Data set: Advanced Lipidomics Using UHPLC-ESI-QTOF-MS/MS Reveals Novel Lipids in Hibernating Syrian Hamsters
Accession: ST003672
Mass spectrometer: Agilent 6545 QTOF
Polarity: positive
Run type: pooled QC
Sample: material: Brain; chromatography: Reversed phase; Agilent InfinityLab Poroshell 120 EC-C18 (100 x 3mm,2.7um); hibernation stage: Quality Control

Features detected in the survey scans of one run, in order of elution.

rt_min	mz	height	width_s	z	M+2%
6.03	945.484	2.2e3	6	1	-
6.03	853.570	1.5e3	4	-	-
6.03	917.585	1.3e3	6	1	-
6.03	925.478	1.2e3	6	1	-
6.03	639.496	1.1e3	6	-	-
6.05	623.503	3.7e3	7	1	-
6.05	812.542	2.4e3	6	1	23
6.05	817.498	1.8e3	6	1	-
6.05	795.517	1.6e3	7	1	-
6.05	793.553	1.3e3	6	-	-
6.05	1011.494	1.1e3	6	1	-
6.05	1001.491	9.0e2	7	1	-
6.05	988.474	8.3e2	8	-	-
6.07	566.524	3.9e3	6	1	-
6.07	774.544	1.1e3	13	1	-
6.07	839.480	9.4e2	6	-	-
6.08	549.488	2.3e3	8	1	-
6.08	694.522	7.6e2	6	-	-
6.10	739.526	9.3e2	5	1	-
6.10	558.423	9.3e2	46	-	-
6.10	804.515	7.5e2	7	-	-
6.12	776.574	2.7e3	14	1	19
6.12	778.538	1.3e3	7	1	-
6.13	153.139	3.2e3	277	-	-
6.13	516.426	1.9e3	30	-	-
6.13	804.609	1.5e3	9	1	-
6.13	662.512	1.4e3	7	1	-
6.13	820.604	1.4e3	16	1	-
6.13	325.228	7.8e2	194	-	-
6.15	929.512	8.6e3	7	1	18
6.15	701.559	8.5e3	7	1	10
6.15	902.574	5.4e3	7	1	19
6.15	864.585	2.4e3	5	1	32
6.15	557.450	2.4e3	30	-	-
6.15	1117.460	1.3e3	7	1	-
6.15	1251.838	1.3e3	6	1	-
6.15	971.500	1.1e3	7	1	-
6.15	723.538	9.1e2	8	-	-
6.15	1027.506	7.9e2	4	-	-
6.17	409.320	4.4e3	8	1	-
6.17	906.525	2.4e3	13	-	-
6.17	838.559	2.1e3	8	1	26
6.17	437.354	1.9e3	9	-	-
6.17	1011.516	1.7e3	7	1	-
6.17	415.274	1.3e3	13	-	-
6.17	821.534	1.3e3	8	1	-
6.17	943.603	1.1e3	6	1	-
6.17	951.493	1.1e3	8	1	-
6.18	423.336	3.9e3	9	-	-
6.18	443.305	3.7e3	8	1	-
6.18	429.290	3.6e3	9	1	-
6.18	704.523	3.2e3	13	1	21
6.18	457.320	2.7e3	9	1	-
6.18	900.550	2.6e3	6	1	-
6.18	649.518	2.5e3	8	1	-
6.18	843.514	1.5e3	8	1	-
6.18	762.574	1.2e3	6	-	-
6.18	826.593	1.1e3	12	-	-
6.18	1249.188	1.1e3	5	2	-
6.18	876.586	1.0e3	4	-	-
6.18	842.590	8.7e2	12	1	-
6.18	1260.180	8.7e2	6	2	-
6.18	741.575	8.2e2	10	-	-
6.18	655.526	7.9e2	7	-	-
6.20	1546.882	8.3e3	7	1	35
6.20	884.543	8.0e3	13	-	-
6.20	605.455	6.8e3	21	1	13
6.20	395.305	4.9e3	9	1	-
6.20	691.561	2.1e3	6	1	-
6.20	900.891	1.7e3	7	2	-
6.20	1590.846	1.7e3	7	1	45
6.20	1181.750	1.4e3	7	1	-
6.20	928.506	1.2e3	16	-	-
6.20	366.139	1.1e3	7	-	-
6.20	889.900	1.1e3	8	2	-
6.20	806.919	1.0e3	7	2	-
6.20	654.524	9.6e2	6	-	-
6.20	850.599	9.2e2	8	-	-
6.20	864.651	8.2e2	6	-	-
6.20	900.723	8.2e2	4	-	-
6.20	601.473	7.5e2	70	-	-
6.22	829.569	6.3e3	5	1	15
6.22	830.494	3.8e3	12	1	20
6.22	852.476	1.8e3	13	1	-
6.22	733.571	1.6e3	8	1	-
6.22	750.543	1.2e3	9	-	-
6.22	699.551	1.1e3	32	1	-
6.22	874.458	1.1e3	14	1	-
6.22	641.544	7.6e2	62	-	-
6.22	950.489	7.4e2	12	-	-
6.23	553.390	5.0e3	7	1	-
6.23	788.543	3.6e3	7	1	-
6.23	575.503	3.4e3	17	1	14
6.23	771.517	3.3e3	6	1	16
6.23	890.601	2.2e3	6	1	-
6.23	769.500	1.0e3	7	-	-
6.23	558.450	8.4e2	35	-	-
6.25	793.498	4.5e3	6	1	14
6.25	815.480	2.4e3	6	1	-
6.25	171.156	7.9e2	98	-	-
